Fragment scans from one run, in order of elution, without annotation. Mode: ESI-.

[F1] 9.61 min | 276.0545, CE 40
[77.9639, 28] [96.8647, 30] [130.0177, 100] [131.0142, 91] [144.0329, 37] [145.0294, 36] [232.0467, 30] [276.0556, 32]

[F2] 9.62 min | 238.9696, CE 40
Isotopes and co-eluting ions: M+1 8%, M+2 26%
[59.0141, 100] [60.0173, 5] [116.9289, 34] [142.9250, 6] [152.9329, 3] [176.8965, 6] [194.9070, 20] [211.9467, 6] [220.9032, 4] [238.9691, 5]

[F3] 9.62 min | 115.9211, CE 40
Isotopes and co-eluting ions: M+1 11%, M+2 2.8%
[99.9261, 40] [100.9263, 1] [115.9210, 100]

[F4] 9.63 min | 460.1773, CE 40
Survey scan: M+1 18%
[69.7129, 79] [69.7883, 88] [78.1416, 79] [90.3476, 100] [120.5346, 86] [179.1616, 99]

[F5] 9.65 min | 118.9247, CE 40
[99.9262, 3] [101.9244, 7] [101.9310, 1] [118.9247, 100]

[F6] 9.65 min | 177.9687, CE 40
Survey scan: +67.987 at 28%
[59.0140, 100] [60.0880, 5] [76.0681, 4] [90.9237, 5]

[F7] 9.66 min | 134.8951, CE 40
[99.9261, 6] [100.0920, 1] [117.9193, 1] [134.8951, 100]

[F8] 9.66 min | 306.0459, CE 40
[54.7616, 32] [55.6552, 31] [75.1371, 33] [174.0251, 100] [175.0205, 58] [288.0346, 76]

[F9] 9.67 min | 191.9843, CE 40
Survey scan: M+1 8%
[59.0140, 100] [107.9268, 5]

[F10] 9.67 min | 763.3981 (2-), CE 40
[109.0416, 13] [110.0250, 12] [124.0413, 14] [127.0513, 46] [128.0358, 100] [151.0891, 15] [166.0627, 13] [167.0466, 19] [167.0829, 16] [170.0946, 15]
[180.0785, 29] [180.1141, 14] [184.0734, 12] [184.1102, 16] [198.0876, 18] [237.1368, 21] [241.1681, 13] [255.1472, 18] [534.2333, 13] [735.3573, 14]
[799.1567, 13] [995.9355, 15]

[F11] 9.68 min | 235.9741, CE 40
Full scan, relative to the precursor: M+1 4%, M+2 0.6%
[59.0140, 100] [191.9846, 8] [235.9742, 5]

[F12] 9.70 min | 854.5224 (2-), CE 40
[123.0572, 17] [124.0407, 22] [127.0515, 44] [128.0357, 100] [141.0670, 18] [167.0826, 17] [180.0782, 28] [184.0728, 14] [184.1087, 15] [302.3094, 33]
[312.1667, 14] [836.1266, 17] [850.0771, 16] [863.1619, 16] [869.4573, 18] [877.4522, 15] [887.5473, 17] [909.8210, 14] [920.6644, 18] [924.4328, 16]
[961.8621, 14] [1105.9548, 14]

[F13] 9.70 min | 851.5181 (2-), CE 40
[127.0514, 46] [128.0355, 100] [180.0783, 21] [181.0625, 17] [184.0734, 21] [198.0897, 22] [237.1357, 20] [238.0842, 15] [241.1665, 17] [255.1484, 16]
[837.1315, 18] [837.8984, 14] [843.3491, 16] [858.5948, 15] [880.1663, 15] [891.1967, 18] [899.7678, 16] [916.0883, 22] [943.7162, 14] [945.3641, 18]
[971.5397, 17] [974.4604, 14]

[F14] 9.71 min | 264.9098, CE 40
[89.1122, 23] [131.0140, 30] [133.0092, 100] [142.9254, 85] [184.8726, 19] [220.9027, 20] [221.0240, 42] [264.9096, 77]

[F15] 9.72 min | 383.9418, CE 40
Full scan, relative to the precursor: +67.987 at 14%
[59.0140, 100] [64.0322, 22] [149.1442, 28] [207.9792, 35] [235.9746, 69] [274.9562, 24]

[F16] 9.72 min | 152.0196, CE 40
[132.0134, 100] [133.0097, 39] [152.0199, 15]

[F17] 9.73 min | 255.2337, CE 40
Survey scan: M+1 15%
[63.8080, 1] [255.2338, 100]

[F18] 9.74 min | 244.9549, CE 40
[73.0747, 3] [142.9254, 100] [143.9255, 7] [233.0689, 4] [244.9550, 48]

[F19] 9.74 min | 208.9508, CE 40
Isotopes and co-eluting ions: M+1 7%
[59.0141, 26] [72.9223, 11] [75.9893, 14] [77.8848, 12] [87.9349, 11] [107.9264, 19] [167.8162, 12] [178.9114, 100] [208.9505, 22]

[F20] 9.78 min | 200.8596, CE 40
[59.0140, 10] [99.9261, 100] [100.9264, 4] [200.8597, 71]

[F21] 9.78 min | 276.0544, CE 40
[65.0362, 25] [130.0178, 100] [131.0141, 79] [179.1298, 25] [276.0564, 38]

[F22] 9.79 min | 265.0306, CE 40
[131.0139, 22] [133.0093, 100] [142.9252, 77] [154.0619, 16] [172.9496, 16] [221.0241, 21] [265.0292, 23]

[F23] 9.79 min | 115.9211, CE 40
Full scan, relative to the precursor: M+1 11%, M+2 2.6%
[99.9261, 41] [100.9262, 1] [115.9210, 100]

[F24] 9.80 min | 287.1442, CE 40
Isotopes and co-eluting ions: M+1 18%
[108.4993, 86] [115.4282, 90] [115.9204, 100] [194.4780, 88]

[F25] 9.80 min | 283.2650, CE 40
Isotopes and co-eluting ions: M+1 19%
[283.2650, 100] [283.3559, 1]

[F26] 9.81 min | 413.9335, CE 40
[237.8475, 100] [382.0932, 99]

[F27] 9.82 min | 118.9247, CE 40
[99.9260, 2] [101.9244, 6] [101.9307, 1] [102.8568, 1] [118.9247, 100]

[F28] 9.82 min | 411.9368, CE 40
[59.0140, 100] [80.9711, 57] [101.9336, 49] [149.9660, 61] [172.9493, 55] [184.0497, 59] [367.3932, 56]

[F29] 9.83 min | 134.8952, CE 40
[99.9264, 5] [134.8951, 100]

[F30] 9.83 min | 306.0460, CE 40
[174.0248, 100] [175.0215, 60] [264.1761, 30] [288.0353, 55] [302.2812, 45]

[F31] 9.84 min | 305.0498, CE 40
[174.0253, 100] [200.8984, 50] [287.0396, 76] [294.9869, 65] [301.2854, 56]

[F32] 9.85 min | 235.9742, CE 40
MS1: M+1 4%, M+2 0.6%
[59.0140, 100] [191.9845, 8] [208.9509, 3] [235.9742, 5]

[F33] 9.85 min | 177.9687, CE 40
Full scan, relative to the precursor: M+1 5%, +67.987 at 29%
[59.0141, 100] [63.9155, 4] [91.9214, 6]

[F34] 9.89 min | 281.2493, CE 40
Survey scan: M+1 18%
[51.8569, 5] [61.6162, 5] [67.8876, 6] [76.2314, 5] [96.7380, 5] [249.6582, 6] [281.2492, 100]

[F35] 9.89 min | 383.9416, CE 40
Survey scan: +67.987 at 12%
[59.0141, 100] [73.8948, 19] [169.2118, 18] [207.9807, 18] [235.9751, 34] [263.9256, 19] [332.3374, 17]

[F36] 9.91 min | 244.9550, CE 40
[73.0778, 4] [90.9276, 3] [141.9281, 4] [142.9253, 100] [143.9255, 7] [244.9550, 46]

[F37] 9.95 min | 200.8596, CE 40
[59.0140, 10] [99.9261, 100] [100.9261, 3] [200.8596, 72]

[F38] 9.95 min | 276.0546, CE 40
[86.0885, 38] [130.0177, 69] [131.0142, 100] [144.0322, 47] [145.0290, 52] [221.1707, 45]

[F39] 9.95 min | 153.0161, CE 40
[61.7748, 6] [85.5265, 5] [87.8665, 6] [92.5994, 5] [102.3401, 5] [103.7754, 6] [133.0098, 100] [153.0163, 18]

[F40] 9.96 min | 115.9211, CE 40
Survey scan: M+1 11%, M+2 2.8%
[99.9261, 40] [100.9262, 1] [115.9210, 100]

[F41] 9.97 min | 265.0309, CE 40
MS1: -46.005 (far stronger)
[133.0097, 100] [140.8542, 19] [142.9254, 66] [220.9016, 28] [265.0308, 25]

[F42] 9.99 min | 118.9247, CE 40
[99.9260, 1] [101.9243, 5] [102.1126, 1] [118.9247, 100]

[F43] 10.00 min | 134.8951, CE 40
[65.8873, 1] [87.9134, 1] [93.0345, 1] [99.9262, 5] [117.9192, 1] [134.8951, 100]

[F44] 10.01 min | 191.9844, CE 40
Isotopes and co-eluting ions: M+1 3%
[59.0140, 100] [107.9264, 7]

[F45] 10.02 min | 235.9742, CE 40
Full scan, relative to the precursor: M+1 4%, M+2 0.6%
[59.0140, 100] [191.9845, 8] [235.9741, 5]

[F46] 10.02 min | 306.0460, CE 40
[52.9323, 53] [131.0143, 69] [174.0258, 82] [175.0201, 78] [181.8801, 71] [288.0338, 100] [306.0459, 74]

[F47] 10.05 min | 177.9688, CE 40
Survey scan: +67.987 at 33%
[59.0141, 100] [61.9613, 4] [71.1651, 4] [95.8227, 4]

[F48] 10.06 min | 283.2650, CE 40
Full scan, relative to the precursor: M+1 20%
[122.1166, 1] [260.7717, 1] [283.2651, 100]

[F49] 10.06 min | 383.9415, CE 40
[59.0140, 100] [73.0815, 23] [90.0615, 24] [207.9800, 24] [235.9736, 62]

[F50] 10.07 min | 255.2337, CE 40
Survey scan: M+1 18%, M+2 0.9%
[63.8080, 1] [255.2337, 100]

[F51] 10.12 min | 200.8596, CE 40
[59.0140, 9] [99.9261, 100] [100.9262, 3] [200.8597, 75]

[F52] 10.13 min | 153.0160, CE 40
[50.4908, 5] [60.1049, 5] [74.7017, 6] [107.7342, 5] [109.6880, 5] [120.8977, 6] [121.6568, 6] [133.0097, 100] [153.0163, 19]

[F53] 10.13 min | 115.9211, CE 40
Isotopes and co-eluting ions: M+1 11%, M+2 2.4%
[99.9261, 40] [115.9210, 100]

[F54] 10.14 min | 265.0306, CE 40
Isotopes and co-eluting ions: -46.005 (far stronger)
[74.9984, 17] [75.9371, 12] [79.0543, 13] [89.0370, 13] [131.0134, 13] [133.0096, 100] [142.9250, 52]

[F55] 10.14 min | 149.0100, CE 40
[57.8491, 14] [74.9911, 22] [88.7758, 13] [98.5528, 16] [107.5806, 14] [149.0098, 100]

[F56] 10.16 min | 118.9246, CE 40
[95.8732, 1] [99.9260, 2] [101.9244, 5] [118.9247, 100]

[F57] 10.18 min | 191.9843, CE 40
[59.0141, 100] [90.9233, 3] [107.9268, 4]

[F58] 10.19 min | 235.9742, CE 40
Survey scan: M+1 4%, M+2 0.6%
[59.0140, 100] [191.9845, 8] [235.9742, 5]

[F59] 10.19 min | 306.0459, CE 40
[68.0689, 29] [76.0333, 27] [119.8981, 33] [130.0171, 33] [174.0249, 100] [175.0210, 55] [264.2312, 33] [288.0353, 88]

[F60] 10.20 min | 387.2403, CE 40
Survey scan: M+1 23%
[59.0141, 36] [71.8762, 23] [75.6851, 25] [76.1243, 25] [108.4593, 24] [115.3995, 27] [125.5276, 24] [296.4633, 30] [387.2404, 100]

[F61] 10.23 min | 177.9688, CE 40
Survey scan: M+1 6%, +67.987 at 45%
[59.0141, 100] [90.9237, 8] [91.0987, 5] [91.9316, 5] [106.0690, 4] [150.9347, 6]

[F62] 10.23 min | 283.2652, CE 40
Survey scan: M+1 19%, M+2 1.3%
[200.8712, 1] [283.2650, 100]

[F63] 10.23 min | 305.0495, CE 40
[136.9382, 31] [173.0296, 41] [174.0241, 57] [280.2898, 38] [287.0385, 100] [302.2725, 46]

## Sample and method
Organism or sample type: Mus musculus
Acquired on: Thermo Q Exactive HF hybrid Orbitrap
Genotype: Shank3b knockout
Material: anterior cingulate cortex
Sample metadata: treatment: KO
Title: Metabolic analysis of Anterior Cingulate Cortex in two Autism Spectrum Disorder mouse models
